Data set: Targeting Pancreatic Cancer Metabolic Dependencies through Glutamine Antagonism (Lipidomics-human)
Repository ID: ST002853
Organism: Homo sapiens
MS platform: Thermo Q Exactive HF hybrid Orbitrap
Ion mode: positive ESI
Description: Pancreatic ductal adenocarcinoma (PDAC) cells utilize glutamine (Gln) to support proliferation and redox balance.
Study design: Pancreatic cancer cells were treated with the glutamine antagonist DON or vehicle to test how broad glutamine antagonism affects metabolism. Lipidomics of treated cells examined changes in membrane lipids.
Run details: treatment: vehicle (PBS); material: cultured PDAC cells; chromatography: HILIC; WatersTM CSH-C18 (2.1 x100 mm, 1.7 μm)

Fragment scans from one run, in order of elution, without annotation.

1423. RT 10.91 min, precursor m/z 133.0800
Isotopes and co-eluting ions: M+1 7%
59.019, 59
88.059, 64
90.056, 474
91.053, 161
91.059, 999
116.053, 57
133.081, 648

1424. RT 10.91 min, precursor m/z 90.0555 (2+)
61.712, 211
63.451, 204
65.285, 229
66.772, 266
67.666, 210
72.081, 779
77.731, 473
77.738, 536
77.743, 467
77.750, 999
77.755, 496
77.762, 360
77.772, 827
77.782, 378
77.787, 671
77.807, 240
80.646, 226
90.055, 589
101.815, 249

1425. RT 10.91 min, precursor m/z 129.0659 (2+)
56.050, 118
77.737, 58
77.742, 148
77.748, 55
77.753, 205
77.765, 58
77.774, 158
77.783, 50
77.788, 148
83.061, 999
84.081, 115
112.112, 150
121.436, 58
121.458, 93
121.468, 68
121.480, 169
121.491, 77
121.503, 141
121.521, 87
121.532, 217
121.549, 119
129.066, 193

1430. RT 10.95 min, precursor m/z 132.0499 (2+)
77.730, 24
77.741, 52
77.749, 23
77.753, 82
77.774, 72
77.784, 24
77.788, 25
87.056, 47
90.056, 999
114.067, 26
121.462, 38
121.484, 99
121.508, 59
121.526, 75
121.544, 28
121.553, 25

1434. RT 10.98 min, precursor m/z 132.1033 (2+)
77.730, 25
77.740, 52
77.751, 76
77.756, 32
77.761, 21
77.775, 95
77.787, 53
77.796, 26
87.056, 43
90.056, 999
114.066, 26
115.051, 21
121.462, 55
121.484, 108
121.492, 28
121.502, 67
121.513, 34
121.528, 110
121.553, 40

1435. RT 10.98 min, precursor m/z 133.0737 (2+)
77.731, 81
77.741, 170
77.750, 160
77.756, 179
77.765, 114
77.772, 116
77.778, 210
77.785, 104
77.790, 116
88.059, 69
90.056, 561
91.059, 999
121.443, 69
121.462, 121
121.481, 255
121.491, 114
121.500, 111
121.511, 219
121.524, 191
121.535, 105
121.548, 136
121.557, 82

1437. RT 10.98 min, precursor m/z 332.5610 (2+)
77.742, 50
77.753, 82
77.764, 33
77.773, 44
77.778, 65
77.786, 34
80.050, 64
97.029, 124
106.029, 41
121.489, 79
121.501, 36
121.511, 57
121.527, 89
121.544, 47
121.553, 32
123.055, 999
136.062, 685
210.882, 43
232.082, 57
348.069, 75
428.039, 195
486.045, 47

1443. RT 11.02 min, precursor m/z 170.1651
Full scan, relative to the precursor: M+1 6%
54.016, 96
71.061, 81
88.088, 81
170.165, 999

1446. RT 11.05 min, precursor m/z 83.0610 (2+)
53.995, 29
56.050, 418
66.035, 29
77.723, 27
77.729, 38
77.739, 102
77.749, 160
77.768, 38
77.773, 175
77.780, 60
77.785, 111
77.793, 37
83.061, 999

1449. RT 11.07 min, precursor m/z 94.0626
61.265, 250
77.730, 334
77.737, 588
77.742, 504
77.749, 912
77.754, 465
77.761, 454
77.771, 544
77.776, 999
77.780, 297
77.785, 919
77.795, 271
89.948, 244
94.065, 890

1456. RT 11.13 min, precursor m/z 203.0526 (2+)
58.066, 66
72.082, 38
77.731, 24
77.742, 39
77.751, 52
77.775, 56
77.782, 21
77.787, 40
84.081, 399
112.112, 668
121.459, 34
121.478, 38
121.489, 35
121.509, 38
121.523, 42
121.534, 29
121.547, 31
129.139, 999
203.052, 80
213.615, 22

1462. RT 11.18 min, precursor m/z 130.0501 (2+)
77.730, 115
77.737, 124
77.742, 123
77.750, 275
77.762, 108
77.772, 314
77.778, 110
77.783, 115
77.788, 148
83.061, 125
84.045, 999
84.064, 385
121.438, 105
121.463, 108
121.477, 170
121.488, 173
121.502, 279
121.512, 98
121.521, 218
121.532, 191
121.551, 146
130.050, 165

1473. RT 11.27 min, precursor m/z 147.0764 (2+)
77.728, 152
77.742, 274
77.750, 636
77.755, 254
77.764, 225
77.769, 266
77.776, 603
77.780, 163
77.787, 380
77.815, 138
84.045, 999
93.487, 136
120.686, 116
121.415, 134
121.461, 402
121.477, 393
121.488, 323
121.505, 580
121.514, 173
121.527, 806
121.549, 405
130.050, 516

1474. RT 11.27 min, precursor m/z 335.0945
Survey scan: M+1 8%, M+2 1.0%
68.942, 10
71.042, 13
128.075, 13
203.053, 12
203.850, 11
210.847, 27
210.871, 27
335.095, 999

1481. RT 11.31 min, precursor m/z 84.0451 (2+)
56.050, 496
77.686, 36
77.729, 59
77.738, 76
77.747, 67
77.752, 251
77.760, 67
77.765, 39
77.768, 45
77.772, 94
77.777, 178
77.788, 101
77.799, 51
77.806, 49
81.956, 44
84.045, 999
99.693, 37

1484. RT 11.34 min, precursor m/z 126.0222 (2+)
77.730, 88
77.739, 125
77.754, 169
77.763, 59
77.775, 256
77.779, 59
77.787, 111
77.800, 47
84.927, 143
94.411, 50
108.012, 498
121.438, 53
121.457, 92
121.466, 76
121.483, 258
121.503, 166
121.527, 302
121.536, 79
121.550, 117
126.022, 999
130.491, 47
144.863, 52

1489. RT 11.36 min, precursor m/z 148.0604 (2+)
77.737, 172
77.742, 226
77.749, 488
77.754, 179
77.761, 145
77.771, 522
77.776, 187
77.780, 171
77.786, 312
77.796, 141
84.045, 999
85.048, 172
102.055, 197
121.454, 130
121.463, 163
121.475, 405
121.486, 250
121.500, 448
121.518, 383
121.529, 353
121.548, 300
130.050, 167

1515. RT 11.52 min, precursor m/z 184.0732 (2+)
60.081, 41
71.074, 67
77.727, 29
77.738, 64
77.750, 89
77.756, 33
77.771, 61
77.777, 55
77.785, 83
77.809, 24
86.097, 350
98.985, 197
121.458, 58
121.480, 120
121.491, 31
121.503, 78
121.513, 30
121.521, 63
121.532, 48
121.549, 58
125.000, 208
184.073, 999

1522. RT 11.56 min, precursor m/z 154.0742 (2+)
60.057, 111
77.728, 26
77.740, 62
77.753, 91
77.765, 23
77.775, 83
77.785, 50
77.790, 30
89.055, 999
107.066, 301
121.458, 37
121.483, 100
121.491, 31
121.506, 68
121.526, 99
121.536, 33
121.555, 34
136.064, 262
154.074, 64

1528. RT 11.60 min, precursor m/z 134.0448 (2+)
74.024, 999
77.728, 230
77.737, 306
77.746, 225
77.751, 728
77.766, 257
77.771, 380
77.777, 460
77.783, 219
77.787, 225
77.794, 174
88.040, 658
121.437, 219
121.455, 328
121.472, 278
121.481, 887
121.499, 466
121.510, 268
121.512, 323
121.522, 652
121.533, 307
121.544, 293

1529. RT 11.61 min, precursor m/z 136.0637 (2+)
77.729, 178
77.737, 122
77.742, 292
77.750, 457
77.756, 204
77.764, 180
77.771, 227
77.775, 643
77.786, 359
77.810, 144
89.056, 999
93.482, 126
121.344, 117
121.463, 271
121.480, 563
121.490, 185
121.507, 506
121.519, 206
121.528, 727
121.541, 204
121.550, 323
136.062, 541

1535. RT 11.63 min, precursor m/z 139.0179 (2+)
53.995, 195
77.726, 296
77.731, 236
77.740, 627
77.749, 529
77.754, 550
77.763, 286
77.774, 981
77.782, 259
77.786, 512
97.780, 167
105.358, 188
121.454, 266
121.463, 287
121.482, 999
121.490, 222
121.509, 276
121.521, 570
121.532, 568
121.545, 322
121.553, 209
121.592, 216

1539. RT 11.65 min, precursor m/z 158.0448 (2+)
60.045, 139
70.029, 148
77.737, 83
77.743, 151
77.748, 82
77.753, 247
77.764, 73
77.773, 189
77.782, 100
77.786, 179
88.040, 999
98.024, 100
99.008, 203
116.034, 131
121.456, 86
121.466, 101
121.477, 158
121.488, 197
121.509, 101
121.526, 287
121.542, 97
121.552, 102

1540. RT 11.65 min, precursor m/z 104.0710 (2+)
60.081, 261
62.930, 93
69.034, 465
77.726, 100
77.730, 85
77.741, 175
77.745, 112
77.751, 370
77.762, 139
77.769, 152
77.775, 355
77.782, 124
86.060, 199
87.045, 999
121.459, 166
121.478, 347
121.488, 103
121.498, 229
121.509, 110
121.525, 413
121.540, 119
121.550, 180

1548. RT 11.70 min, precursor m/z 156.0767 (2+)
69.075, 33
77.726, 32
77.730, 37
77.739, 102
77.748, 49
77.754, 123
77.762, 67
77.774, 175
77.785, 117
77.797, 46
82.053, 54
83.061, 136
93.045, 93
95.061, 61
110.072, 999
121.459, 92
121.476, 87
121.487, 117
121.505, 135
121.526, 206
121.548, 96
156.077, 245

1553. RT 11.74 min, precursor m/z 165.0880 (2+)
77.726, 33
77.730, 37
77.737, 56
77.748, 131
77.753, 79
77.760, 48
77.765, 44
77.774, 148
77.783, 113
77.788, 65
89.068, 129
100.056, 101
102.072, 77
118.080, 999
121.436, 58
121.459, 112
121.480, 217
121.504, 134
121.521, 171
121.532, 91
121.548, 76
165.088, 265

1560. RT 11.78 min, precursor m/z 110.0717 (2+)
56.050, 200
77.729, 122
77.739, 157
77.748, 177
77.754, 162
77.771, 103
77.776, 202
77.779, 171
77.783, 143
77.791, 88
82.053, 81
83.061, 681
93.045, 487
110.072, 999
121.462, 193
121.481, 357
121.500, 156
121.510, 95
121.515, 213
121.524, 268
121.539, 199
121.549, 141

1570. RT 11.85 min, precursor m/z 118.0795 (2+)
53.995, 78
60.057, 183
77.729, 127
77.736, 149
77.741, 240
77.752, 350
77.764, 101
77.773, 514
77.778, 169
77.787, 134
77.796, 155
87.053, 127
89.069, 615
100.056, 393
101.060, 95
118.080, 999
121.462, 240
121.484, 427
121.506, 265
121.525, 460
121.533, 110
121.550, 180

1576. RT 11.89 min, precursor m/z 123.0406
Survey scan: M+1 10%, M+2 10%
80.050, 378
83.021, 315
96.003, 308
100.025, 999
114.908, 322
116.956, 354
118.035, 559

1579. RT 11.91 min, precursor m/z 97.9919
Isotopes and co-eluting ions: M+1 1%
56.966, 999
77.727, 22
77.739, 59
77.751, 81
77.764, 28
77.769, 26
77.774, 87
77.784, 62

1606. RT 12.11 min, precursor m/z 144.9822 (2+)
53.993, 171
62.930, 400
77.729, 248
77.736, 342
77.741, 285
77.749, 770
77.761, 342
77.771, 846
77.777, 308
77.787, 324
77.808, 138
121.453, 303
121.462, 189
121.478, 907
121.502, 793
121.522, 965
121.533, 265
121.966, 999

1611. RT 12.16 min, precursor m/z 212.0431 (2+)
58.066, 803
59.050, 177
72.081, 707
77.738, 174
77.751, 322
77.773, 343
77.782, 212
88.076, 285
90.056, 722
90.092, 708
114.066, 693
121.457, 135
121.481, 347
121.505, 244
121.525, 381
122.995, 163
123.011, 711
123.980, 162
168.068, 288
194.033, 109
195.016, 148
212.046, 999

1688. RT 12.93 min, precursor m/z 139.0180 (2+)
54.010, 150
59.372, 135
70.550, 127
76.764, 147
77.728, 296
77.739, 460
77.746, 228
77.751, 781
77.757, 271
77.763, 273
77.772, 436
77.778, 444
77.787, 586
90.607, 140
121.438, 244
121.461, 527
121.483, 999
121.507, 704
121.525, 830
121.536, 309
121.553, 448
121.573, 179

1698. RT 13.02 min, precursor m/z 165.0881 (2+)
77.739, 65
77.752, 168
77.758, 54
77.766, 65
77.772, 59
77.777, 186
77.783, 59
77.787, 124
77.798, 51
88.060, 54
89.068, 119
100.056, 85
102.072, 87
118.079, 999
121.468, 59
121.483, 183
121.500, 59
121.510, 171
121.522, 66
121.530, 216
121.551, 93
165.088, 270

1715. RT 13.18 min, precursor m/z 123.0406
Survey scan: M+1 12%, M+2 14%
54.010, 203
100.025, 999
118.035, 594

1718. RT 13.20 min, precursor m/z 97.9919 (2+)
56.966, 999
77.729, 28
77.739, 23
77.743, 26
77.752, 66
77.773, 50
77.781, 42
77.785, 41

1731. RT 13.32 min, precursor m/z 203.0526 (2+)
58.066, 75
72.082, 28
77.736, 21
77.748, 37
77.770, 39
77.776, 35
77.786, 35
84.081, 359
112.112, 659
121.452, 21
121.461, 26
121.474, 27
121.485, 32
121.498, 38
121.509, 21
121.518, 26
121.529, 52
121.547, 34
129.139, 999
203.052, 144
213.612, 30

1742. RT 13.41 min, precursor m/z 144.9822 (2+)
62.930, 572
77.727, 196
77.736, 365
77.742, 331
77.750, 804
77.755, 402
77.760, 276
77.764, 340
77.769, 634
77.776, 283
77.782, 584
77.787, 246
121.460, 424
121.477, 838
121.487, 263
121.496, 345
121.505, 680
121.514, 746
121.528, 639
121.537, 457
121.550, 385
121.967, 999

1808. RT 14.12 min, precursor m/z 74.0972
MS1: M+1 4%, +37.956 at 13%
57.046, 95
72.496, 35
74.097, 999

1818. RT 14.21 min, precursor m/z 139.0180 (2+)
58.682, 192
70.813, 232
77.728, 288
77.741, 698
77.748, 537
77.753, 689
77.760, 402
77.770, 378
77.775, 876
77.780, 219
77.785, 742
77.819, 194
93.478, 249
121.456, 427
121.464, 339
121.478, 999
121.504, 969
121.521, 763
121.539, 261
121.550, 394
122.738, 188
129.238, 192

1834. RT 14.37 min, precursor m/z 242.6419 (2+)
58.066, 324
77.739, 244
77.744, 176
77.752, 521
77.777, 444
77.787, 303
84.081, 372
88.040, 472
121.480, 535
121.506, 428
121.528, 586
121.549, 265
134.044, 252
153.612, 227
185.129, 383
197.644, 232
212.484, 373
240.170, 210
242.642, 999
306.216, 157
351.240, 245
369.248, 174

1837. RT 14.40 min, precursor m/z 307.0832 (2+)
76.040, 172
77.744, 246
77.754, 401
77.764, 168
77.772, 169
77.778, 223
77.785, 275
84.045, 999
121.480, 306
121.491, 203
121.501, 250
121.511, 175
121.527, 559
121.537, 186
121.552, 236
130.050, 710
177.034, 158
211.263, 360
231.044, 203
235.020, 180
355.074, 227
486.043, 196

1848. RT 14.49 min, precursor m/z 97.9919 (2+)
56.966, 999
77.738, 33
77.751, 71
77.774, 67
77.783, 39
77.788, 20

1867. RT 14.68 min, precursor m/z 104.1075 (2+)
54.014, 18
58.066, 36
60.082, 370
77.730, 27
77.740, 51
77.751, 87
77.760, 17
77.773, 101
77.786, 55
77.807, 20
104.107, 999
114.429, 18
115.682, 16
121.433, 22
121.453, 29
121.463, 40
121.472, 29
121.483, 98
121.504, 77
121.517, 33
121.528, 86
121.552, 31

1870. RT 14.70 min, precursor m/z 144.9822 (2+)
54.015, 140
54.121, 133
62.930, 481
66.426, 154
77.727, 250
77.739, 559
77.752, 822
77.773, 828
77.778, 284
77.783, 309
77.788, 466
77.798, 290
81.119, 146
88.792, 155
121.439, 287
121.463, 478
121.487, 776
121.500, 417
121.510, 350
121.529, 889
121.547, 485
121.966, 999

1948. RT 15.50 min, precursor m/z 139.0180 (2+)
52.620, 153
77.729, 257
77.738, 461
77.743, 315
77.753, 704
77.774, 909
77.786, 587
83.047, 149
84.417, 152
85.439, 171
93.478, 192
121.436, 172
121.456, 222
121.465, 361
121.483, 999
121.501, 561
121.526, 953
121.548, 458
128.601, 136
128.829, 140

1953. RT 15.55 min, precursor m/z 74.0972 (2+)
57.045, 93
74.097, 999
77.726, 54
77.736, 82
77.746, 101
77.752, 118
77.765, 57
77.770, 119
77.775, 101
77.778, 126
77.783, 89
77.791, 34
86.968, 43
93.483, 50

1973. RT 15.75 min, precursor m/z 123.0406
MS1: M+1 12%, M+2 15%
69.576, 139
77.737, 247
77.742, 402
77.749, 611
77.754, 281
77.762, 316
77.771, 516
77.776, 260
77.781, 389
77.786, 351
100.025, 478
118.035, 310
121.456, 327
121.465, 182
121.480, 999
121.504, 658
121.524, 829

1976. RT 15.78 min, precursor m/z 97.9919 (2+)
56.966, 999
77.737, 23
77.746, 23
77.752, 60
77.761, 28
77.773, 70
77.786, 35

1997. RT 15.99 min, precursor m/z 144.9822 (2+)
62.930, 429
77.728, 262
77.737, 379
77.742, 311
77.751, 955
77.761, 294
77.772, 828
77.778, 313
77.784, 533
93.484, 199
109.927, 159
121.435, 220
121.455, 228
121.463, 304
121.482, 999
121.499, 409
121.509, 428
121.522, 718
121.532, 279
121.545, 455
121.554, 182
121.966, 811

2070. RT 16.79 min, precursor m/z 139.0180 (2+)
77.725, 219
77.730, 256
77.735, 345
77.740, 515
77.750, 944
77.768, 226
77.773, 999
77.780, 351
77.785, 497
77.806, 321
93.479, 242
121.438, 290
121.458, 492
121.476, 936
121.487, 342
121.496, 334
121.507, 470
121.511, 266
121.521, 704
121.532, 228
121.537, 446
121.545, 638

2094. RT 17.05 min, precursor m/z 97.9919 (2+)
56.966, 999
77.737, 21
77.742, 25
77.746, 34
77.753, 49
77.771, 52
77.785, 46

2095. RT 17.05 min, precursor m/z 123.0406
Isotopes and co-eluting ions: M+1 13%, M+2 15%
53.960, 206
54.015, 195
94.040, 235
100.025, 999
101.098, 231
118.035, 414

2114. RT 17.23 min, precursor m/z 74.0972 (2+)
57.046, 84
74.097, 999
77.677, 38
77.718, 53
77.729, 48
77.734, 48
77.739, 109
77.744, 34
77.750, 201
77.760, 57
77.765, 36
77.767, 57
77.769, 40
77.772, 169
77.780, 73
77.785, 119
93.483, 45

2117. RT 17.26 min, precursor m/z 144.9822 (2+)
62.930, 510
77.728, 233
77.741, 472
77.752, 832
77.760, 207
77.765, 283
77.775, 905
77.780, 239
77.784, 549
77.789, 184
77.840, 163
88.309, 180
93.483, 217
121.480, 858
121.490, 258
121.505, 722
121.514, 165
121.523, 725
121.534, 444
121.552, 343
121.966, 999
123.037, 160

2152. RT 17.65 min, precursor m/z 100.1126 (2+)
53.996, 90
55.055, 704
71.910, 113
75.381, 113
77.741, 344
77.749, 167
77.755, 321
77.763, 200
77.770, 189
77.775, 510
77.781, 152
77.785, 307
83.086, 999
94.041, 99
100.112, 262

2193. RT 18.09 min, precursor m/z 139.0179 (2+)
55.474, 170
62.949, 161
77.727, 235
77.732, 212
77.740, 333
77.748, 577
77.753, 329
77.761, 313
77.772, 873
77.777, 246
77.783, 360
86.968, 151
92.003, 162
93.480, 230
108.238, 152
121.455, 382
121.464, 217
121.480, 999
121.507, 570
121.517, 356
121.528, 943
121.548, 431

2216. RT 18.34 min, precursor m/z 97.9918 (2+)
56.966, 999
77.738, 37
77.751, 55
77.759, 23
77.765, 35
77.775, 54
77.784, 22

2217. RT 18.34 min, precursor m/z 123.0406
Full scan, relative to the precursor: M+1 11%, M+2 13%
53.993, 230
100.025, 999
118.035, 495

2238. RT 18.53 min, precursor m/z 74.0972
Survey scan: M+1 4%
53.992, 34
57.045, 82
60.201, 32
69.898, 30
74.097, 999

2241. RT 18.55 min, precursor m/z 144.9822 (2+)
62.930, 803
77.738, 567
77.743, 220
77.749, 999
77.753, 223
77.760, 317
77.765, 243
77.768, 252
77.773, 699
77.777, 317
77.781, 400
77.786, 311
77.794, 214
121.452, 347
121.472, 407
121.483, 559
121.493, 248
121.503, 589
121.519, 902
121.530, 406
121.545, 488
121.967, 941

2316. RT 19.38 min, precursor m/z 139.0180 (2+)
77.723, 217
77.728, 199
77.734, 330
77.746, 534
77.751, 375
77.763, 181
77.772, 779
77.776, 209
77.781, 498
77.786, 225
77.795, 228
121.450, 201
121.459, 273
121.471, 453
121.482, 490
121.495, 359
121.505, 391
121.522, 999
121.532, 214
121.541, 304
121.549, 187
137.440, 171

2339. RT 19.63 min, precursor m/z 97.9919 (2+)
56.966, 999
77.736, 29
77.749, 69
77.773, 60
77.784, 40
